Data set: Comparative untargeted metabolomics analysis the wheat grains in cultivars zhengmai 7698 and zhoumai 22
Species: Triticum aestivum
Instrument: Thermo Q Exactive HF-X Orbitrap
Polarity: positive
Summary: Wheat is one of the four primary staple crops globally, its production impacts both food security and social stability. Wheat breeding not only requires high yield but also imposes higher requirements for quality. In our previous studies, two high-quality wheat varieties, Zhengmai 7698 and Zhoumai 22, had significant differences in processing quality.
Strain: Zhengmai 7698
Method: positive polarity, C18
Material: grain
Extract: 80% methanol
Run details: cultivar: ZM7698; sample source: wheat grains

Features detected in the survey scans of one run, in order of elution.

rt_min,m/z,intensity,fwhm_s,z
11.51,645.4701,1.2e7,7,1
11.51,432.2998,1.1e7,6,-
11.51,350.8923,9.5e6,9,-
11.51,870.0762,8.9e6,6,2
11.51,503.4435,8.4e6,19,-
11.51,721.1848,7.5e6,6,-
11.51,758.4630,4.9e6,5,-
11.51,723.1840,4.1e6,6,-
11.52,284.2947,1.5e7,5,1
11.52,910.5086,4.8e6,9,-
11.52,833.4807,4.7e6,5,1
11.52,633.5095,4.6e6,8,1
11.52,120.0270,3.6e6,23,-
11.52,415.3572,3.5e6,7,-
11.53,842.5218,1.7e7,17,-
11.53,583.3966,1.7e7,5,1
11.53,1156.3234,5.6e6,9,2
11.53,871.0782,5.2e6,7,-
11.53,480.8498,4.9e6,8,-
11.53,533.2707,4.8e6,6,2
11.53,816.5281,4.7e6,9,-
11.53,593.5982,4.6e6,11,1
11.53,690.6367,3.5e6,11,1
11.54,471.2994,1.3e7,5,1
11.54,412.8628,7.0e6,14,-
11.54,314.9311,6.7e6,15,-
11.54,768.5187,4.1e6,5,-
11.54,785.4623,3.8e6,9,-
11.54,681.5067,3.5e6,11,1
11.55,282.9051,1.5e7,19,-
11.55,616.5834,1.0e7,12,-
11.55,303.3047,6.5e6,5,-
11.55,813.6192,6.5e6,16,-
11.56,321.3152,2.5e7,5,1
11.56,567.4289,1.8e7,5,2
11.56,697.6579,1.7e7,5,1
11.56,675.6762,1.7e7,4,1
11.56,843.5254,7.8e6,19,-
11.56,438.3430,6.0e6,6,-
11.56,357.3153,5.7e6,4,2
11.56,406.3168,4.5e6,5,-
11.56,204.6614,4.1e6,6,-
11.56,444.8894,3.9e6,13,-
11.57,116.9798,1.2e7,8,-
11.57,148.9973,7.2e6,2,-
11.57,454.3202,6.6e6,5,1
11.57,426.2869,5.6e6,10,-
11.57,502.3291,5.3e6,13,-
11.57,116.9763,5.3e6,4,-
11.57,413.3412,3.9e6,6,-
11.57,816.0255,3.5e6,9,-
11.58,376.2982,1.9e7,7,1
11.58,552.2519,1.4e7,6,1
11.58,879.7413,9.0e6,11,-
11.58,329.2418,8.5e6,11,2
11.58,408.3146,7.6e6,6,-
11.58,779.4740,7.2e6,21,-
11.58,653.4777,5.4e6,7,1
11.58,589.4804,4.0e6,10,1
11.59,351.2207,1.8e7,16,1
11.59,509.4177,1.5e7,5,1
11.59,427.3571,8.9e6,5,1
11.59,400.7580,4.6e6,16,-
11.60,615.5798,2.4e7,13,-
11.60,149.0049,1.7e7,5,-
11.60,812.6158,1.2e7,16,-
11.60,449.3390,1.0e7,6,1
11.60,116.9803,1.0e7,12,-
11.60,116.9793,8.3e6,4,-
11.60,965.7035,4.4e6,13,1
11.60,543.3363,4.4e6,6,-
11.60,1157.8319,4.3e6,15,-
11.60,221.5926,4.0e6,6,-
11.61,431.7146,1.8e7,19,-
11.61,319.1945,1.4e7,17,-
11.61,485.3602,1.3e7,13,-
11.61,116.9899,8.7e6,5,-
11.61,152.9471,6.3e6,23,-
11.61,566.6233,5.3e6,6,-
11.61,875.4917,4.9e6,21,-
11.61,462.7329,3.5e6,15,-
11.62,778.4701,1.7e7,20,-
11.62,149.0025,1.6e7,4,-
11.62,116.9907,1.6e7,9,-
11.62,762.5905,1.2e7,16,-
11.62,116.9754,9.4e6,2,-
11.62,148.9775,8.6e6,10,-
11.62,149.0431,4.5e6,2,-
11.62,263.9936,4.2e6,23,-
11.62,181.0345,4.0e6,9,-
11.62,910.7187,3.7e6,14,-
11.62,346.2717,3.3e6,16,-
11.63,149.0181,2.1e7,12,-
11.63,528.7198,1.3e7,16,2
11.63,779.0511,8.1e6,15,-
11.63,473.6909,7.7e6,14,-
11.63,716.5673,6.6e6,10,1
11.64,657.4851,1.7e7,13,1
11.64,246.9373,8.2e6,16,-
11.64,757.0435,7.9e6,8,1
11.64,633.4841,6.3e6,14,1
11.64,951.7250,5.0e6,13,1
11.64,359.2468,4.4e6,20,-
11.64,327.2204,3.8e6,10,-
11.64,504.4469,3.5e6,19,-
11.64,230.9665,2.3e7,22,-
11.64,397.7540,1.2e7,17,2
11.64,554.5144,1.2e7,8,1
11.64,248.9770,6.5e6,22,-
11.64,425.3414,5.7e6,6,-
11.64,935.7308,5.0e6,15,-
11.64,542.8213,4.3e6,14,-
11.64,221.5960,4.2e6,27,-
11.64,735.5407,3.5e6,5,2
11.65,131.0017,8.0e6,20,-
11.65,149.0269,7.7e6,11,-
11.65,754.5225,6.9e6,9,1
11.65,909.7150,6.2e6,15,-
11.65,410.7618,5.9e6,16,-
11.65,536.5039,5.6e6,9,1
11.65,734.7492,3.5e6,14,-
11.66,800.5190,1.1e7,10,-
11.66,608.5012,7.8e6,11,1
11.66,636.8176,6.3e6,15,-
11.66,265.9578,5.0e6,19,-
11.66,447.3234,3.9e6,6,-
11.66,385.9071,3.7e6,12,-
11.66,405.3040,3.5e6,6,-
11.67,149.0045,2.4e7,5,-
11.67,250.9369,2.3e7,17,-
11.67,116.9810,1.8e7,5,-
11.67,419.7368,1.6e7,10,2
11.67,264.9902,5.6e6,20,-
11.67,441.8807,5.0e6,13,-
11.67,246.9289,4.5e6,17,-
11.67,355.2522,4.4e6,19,-
11.67,257.0100,4.1e6,19,-
11.67,409.9314,4.0e6,16,-
11.67,538.8862,4.0e6,15,-
11.67,434.8731,3.8e6,11,-
11.68,153.0435,1.7e7,24,-
11.68,604.7914,8.6e6,15,-
11.68,106.9999,5.7e6,19,-
11.68,327.7281,4.0e6,13,-
11.68,140.9183,3.7e6,14,-
11.69,344.8756,2.0e7,15,-
11.69,248.9484,7.8e6,17,-
11.69,327.2269,5.5e6,10,-
11.69,149.0252,5.0e6,5,-
11.69,801.5183,4.4e6,11,-
11.69,219.0542,3.9e6,16,-
11.69,163.0643,3.6e6,20,-
11.69,235.0854,3.5e6,17,-
11.69,456.2172,3.4e6,18,-
11.70,353.2364,1.1e7,12,-
11.70,362.8860,7.9e6,15,-
11.70,217.0750,5.5e6,16,-
11.70,593.6987,5.5e6,17,2
11.70,117.0089,5.2e6,12,-
11.70,249.1011,4.8e6,19,-
11.70,392.9148,4.1e6,12,-
11.70,530.2294,3.9e6,12,-
11.70,268.9484,3.7e6,14,-
11.71,149.0237,1.2e7,12,-
11.71,232.9644,7.1e6,17,-
11.71,116.9623,6.6e6,9,-
11.71,425.7852,6.1e6,14,-
11.71,139.0254,4.9e6,19,-
11.71,486.3636,4.4e6,12,-
11.71,395.3673,4.2e6,9,-
11.71,544.1992,4.1e6,16,-
11.71,203.0594,3.9e6,20,-
11.71,547.3308,3.4e6,12,-
11.72,650.5049,1.5e7,8,-
11.72,394.9124,1.4e7,17,-
11.72,874.4834,9.4e6,22,-
11.72,480.2256,9.2e6,17,-
11.72,432.2163,8.9e6,19,-
11.72,654.4566,8.9e6,11,1
11.72,408.7461,8.0e6,12,2
11.72,380.8948,7.4e6,12,-
11.72,451.3551,7.0e6,14,-
11.72,152.0084,6.9e6,9,-
11.72,361.3078,5.0e6,6,-
11.72,149.0360,4.0e6,10,-
11.72,412.9208,3.7e6,16,-
11.72,149.0409,3.6e6,5,-
11.72,272.9595,3.4e6,16,-
11.73,232.9283,2.5e7,18,-
11.73,148.9791,7.0e6,12,-
11.73,844.5355,6.1e6,15,1
11.73,492.8439,5.0e6,15,-
11.73,594.7055,4.5e6,13,-
11.73,898.4840,4.3e6,15,-
11.73,780.0582,3.8e6,7,-
11.73,510.8528,3.6e6,12,-
11.73,405.7513,3.5e6,9,-
11.73,465.7519,3.3e6,11,-
11.74,282.9630,1.6e7,19,-
11.74,149.0029,1.3e7,9,-
